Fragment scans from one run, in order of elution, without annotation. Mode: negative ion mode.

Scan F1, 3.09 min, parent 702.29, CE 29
> 30 % at m/z 487.28 626.37 670.30 684.29.
10–30 % at m/z 519.40 627.32 671.33 685.24.
≤ 10 % at m/z 488.25 517.37 518.73 520.40 582.43 608.32 609.45 640.36 652.30 658.41.

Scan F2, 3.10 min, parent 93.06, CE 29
> 30 % at m/z 92.82.
≤ 10 % at m/z 65.02 73.92.

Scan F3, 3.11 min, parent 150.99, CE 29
> 30 % at m/z 150.78.
10–30 % at m/z 99.78 132.86.
≤ 10 % at m/z 50.60 65.90 70.95 84.78 88.83 98.76 101.04 104.87 105.89 106.88 107.91 112.86 118.79 121.10 121.86 122.96 123.99 130.14 130.88 131.96 135.72.

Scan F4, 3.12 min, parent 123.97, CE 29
> 30 % at m/z 61.77 79.65 123.72.
10–30 % at m/z 104.67.
≤ 10 % at m/z 59.87 91.80 92.79 103.79 105.80.

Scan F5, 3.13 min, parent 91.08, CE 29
> 30 % at m/z 90.76.
≤ 10 % at m/z 70.96.

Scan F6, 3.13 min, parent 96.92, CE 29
> 30 % at m/z 96.70.
≤ 10 % at m/z 52.74.

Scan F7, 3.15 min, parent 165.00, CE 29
> 30 % at m/z 73.71 120.87 135.84 136.74 146.99 148.94.
10–30 % at m/z 74.78 92.88 100.78 101.68 102.86 119.87 131.72 132.94 147.93 164.96.
≤ 10 % at m/z 59.85 60.72 71.44 75.91 84.72 86.83 99.78 117.70 133.89 134.94 137.88 150.01.

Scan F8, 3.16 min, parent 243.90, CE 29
> 30 % at m/z 226.91.
≤ 10 % at m/z 225.83.

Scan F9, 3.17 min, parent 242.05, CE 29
> 30 % at m/z 224.95.
≤ 10 % at m/z 225.91.

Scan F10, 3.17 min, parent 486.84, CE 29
> 30 % at m/z 242.02 243.97.
10–30 % at m/z 243.17.
≤ 10 % at m/z 224.98 227.08.

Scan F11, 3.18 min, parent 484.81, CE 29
> 30 % at m/z 241.92.
≤ 10 % at m/z 224.92 376.03.

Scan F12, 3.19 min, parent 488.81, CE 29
> 30 % at m/z 243.94.
10–30 % at m/z 241.99 243.15 244.99.
≤ 10 % at m/z 226.94.

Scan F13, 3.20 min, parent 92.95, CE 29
> 30 % at m/z 92.75.
≤ 10 % at m/z 71.88 72.89.

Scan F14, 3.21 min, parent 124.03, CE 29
> 30 % at m/z 61.73 79.57 123.81.
10–30 % at m/z 104.83.
≤ 10 % at m/z 59.88 80.72 90.77 91.94 92.88 96.82 103.90 105.88.

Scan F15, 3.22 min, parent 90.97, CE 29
> 30 % at m/z 90.73.
≤ 10 % at m/z 59.90 72.98 75.02 88.93.

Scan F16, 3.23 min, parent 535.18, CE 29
> 30 % at m/z 503.21.
10–30 % at m/z 504.23.
≤ 10 % at m/z 435.31 517.27.

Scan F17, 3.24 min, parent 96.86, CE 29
> 30 % at m/z 96.66.
≤ 10 % at m/z 52.70.

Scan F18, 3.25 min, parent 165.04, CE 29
> 30 % at m/z 136.83 146.91 148.87.
10–30 % at m/z 73.86 74.95 92.86 100.62 101.82 118.84 120.79 132.88 135.88 148.06 165.04.
≤ 10 % at m/z 60.09 60.86 75.94 83.80 86.82 92.10 102.83 117.81 119.75 131.91 133.84 134.94 145.98 150.03.

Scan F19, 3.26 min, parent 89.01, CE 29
> 30 % at m/z 88.73.
10–30 % at m/z 87.76.

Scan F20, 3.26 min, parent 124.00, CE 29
> 30 % at m/z 61.76 79.60 123.99.
10–30 % at m/z 103.78 104.85.
≤ 10 % at m/z 59.74 60.75 90.80 91.82.

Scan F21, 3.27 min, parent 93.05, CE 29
> 30 % at m/z 92.75.
≤ 10 % at m/z 72.91.

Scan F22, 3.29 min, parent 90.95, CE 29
> 30 % at m/z 90.80.
10–30 % at m/z 89.91.

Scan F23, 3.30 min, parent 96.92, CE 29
> 30 % at m/z 96.79.
≤ 10 % at m/z 52.75.

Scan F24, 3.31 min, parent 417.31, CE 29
> 30 % at m/z 172.91 186.93 247.06 261.00.
10–30 % at m/z 124.98 248.12 262.14.
≤ 10 % at m/z 173.97 187.95 399.25.

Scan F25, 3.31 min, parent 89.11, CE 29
> 30 % at m/z 88.86.
10–30 % at m/z 87.98.

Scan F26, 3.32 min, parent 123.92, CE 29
> 30 % at m/z 61.63 79.77 123.88.
10–30 % at m/z 79.01 104.85.
≤ 10 % at m/z 59.65 90.95 91.86 92.95 103.86 105.87.

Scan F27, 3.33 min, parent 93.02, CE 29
> 30 % at m/z 92.79.
≤ 10 % at m/z 72.88.

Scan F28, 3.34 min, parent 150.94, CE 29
> 30 % at m/z 150.93.
10–30 % at m/z 99.91 132.94.
≤ 10 % at m/z 84.89 88.87 92.75 98.79 100.87 106.85 107.79 118.28 118.89 120.91 121.83 122.91 131.00 131.91 135.47 136.12.

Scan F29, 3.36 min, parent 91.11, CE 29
> 30 % at m/z 90.83.
≤ 10 % at m/z 60.91 72.08 72.91.

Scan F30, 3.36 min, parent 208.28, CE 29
> 30 % at m/z 110.89 124.89 172.95 187.05.
≤ 10 % at m/z 92.86 111.93 116.74 126.02 154.71 160.80 162.88 164.02 165.08 168.93 173.97 179.03 188.06.

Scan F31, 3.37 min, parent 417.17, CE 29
> 30 % at m/z 172.97 187.04 247.05 261.10.
10–30 % at m/z 124.99.
≤ 10 % at m/z 173.92 188.04 248.11 262.16.

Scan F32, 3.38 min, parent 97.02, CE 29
> 30 % at m/z 96.71.
≤ 10 % at m/z 52.73 54.93 77.90.

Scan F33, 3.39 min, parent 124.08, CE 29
> 30 % at m/z 61.67 79.64 123.91.
10–30 % at m/z 104.86.
≤ 10 % at m/z 59.63 90.86 91.76 92.88 103.81 105.94.

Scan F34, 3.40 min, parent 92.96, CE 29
> 30 % at m/z 92.81.
≤ 10 % at m/z 71.95.

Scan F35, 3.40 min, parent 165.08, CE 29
> 30 % at m/z 136.07 137.01 146.83 148.97 165.00.
10–30 % at m/z 73.75 74.83 86.60 92.80 100.77 101.90 102.85 120.21 120.91 132.94 133.98 147.98 149.91.
≤ 10 % at m/z 60.83 75.78 83.58 91.89 99.90 118.10 119.12 131.89 137.87 146.21.

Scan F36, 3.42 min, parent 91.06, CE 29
> 30 % at m/z 90.74.
≤ 10 % at m/z 71.95.

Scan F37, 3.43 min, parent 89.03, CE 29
> 30 % at m/z 88.71.
≤ 10 % at m/z 59.90.

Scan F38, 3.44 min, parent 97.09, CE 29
> 30 % at m/z 96.79.
≤ 10 % at m/z 52.75.

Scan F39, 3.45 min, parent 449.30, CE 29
> 30 % at m/z 240.91 256.99.
10–30 % at m/z 238.91.
≤ 10 % at m/z 210.95 241.95 258.05 259.06.

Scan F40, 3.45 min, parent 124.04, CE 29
> 30 % at m/z 61.83 79.62 123.85.
10–30 % at m/z 104.82.
≤ 10 % at m/z 59.90 78.42 91.76 103.86 105.76.

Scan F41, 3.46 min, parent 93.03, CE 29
> 30 % at m/z 92.75.
≤ 10 % at m/z 72.90.

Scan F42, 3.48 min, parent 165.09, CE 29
> 30 % at m/z 120.99 136.85 146.95 148.86.
10–30 % at m/z 73.87 74.79 86.80 92.88 100.93 101.91 132.93 133.93 136.08 148.17 164.91.
≤ 10 % at m/z 60.78 75.85 83.87 90.09 90.92 99.80 102.91 117.97 118.94 119.99 131.63 135.06 137.97.

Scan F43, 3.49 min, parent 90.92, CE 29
> 30 % at m/z 90.67.
≤ 10 % at m/z 60.98.

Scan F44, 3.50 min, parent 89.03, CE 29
> 30 % at m/z 88.76.
≤ 10 % at m/z 75.90.

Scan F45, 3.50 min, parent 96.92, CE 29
> 30 % at m/z 96.65.
≤ 10 % at m/z 52.76.

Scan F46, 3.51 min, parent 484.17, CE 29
> 30 % at m/z 366.03 466.03.
10–30 % at m/z 367.12 394.10 467.14.
≤ 10 % at m/z 306.00 350.18 364.16 376.03 395.15 406.12 424.02.

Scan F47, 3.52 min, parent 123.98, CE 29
> 30 % at m/z 61.75 79.54 123.93.
10–30 % at m/z 104.87.
≤ 10 % at m/z 59.76 78.50 90.85 92.09 92.98 103.85 106.04.

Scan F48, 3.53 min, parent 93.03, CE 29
> 30 % at m/z 92.75.
≤ 10 % at m/z 72.97.

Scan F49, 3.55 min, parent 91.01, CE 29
> 30 % at m/z 90.94.
≤ 10 % at m/z 89.20.

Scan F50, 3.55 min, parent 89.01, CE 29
> 30 % at m/z 88.80.
10–30 % at m/z 87.89.

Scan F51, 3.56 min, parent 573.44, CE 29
> 30 % at m/z 403.23 417.19.
10–30 % at m/z 404.29 418.12 555.41.
≤ 10 % at m/z 172.92 187.06 247.09 261.15 399.16 556.32.

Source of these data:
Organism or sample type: Nicotiana tabacum
Strain: White Burley
Method: LC-MS negative ion mode, Thermo LTQ
Material: leaf
Project: M-CMV infected Nicotiana tabacum
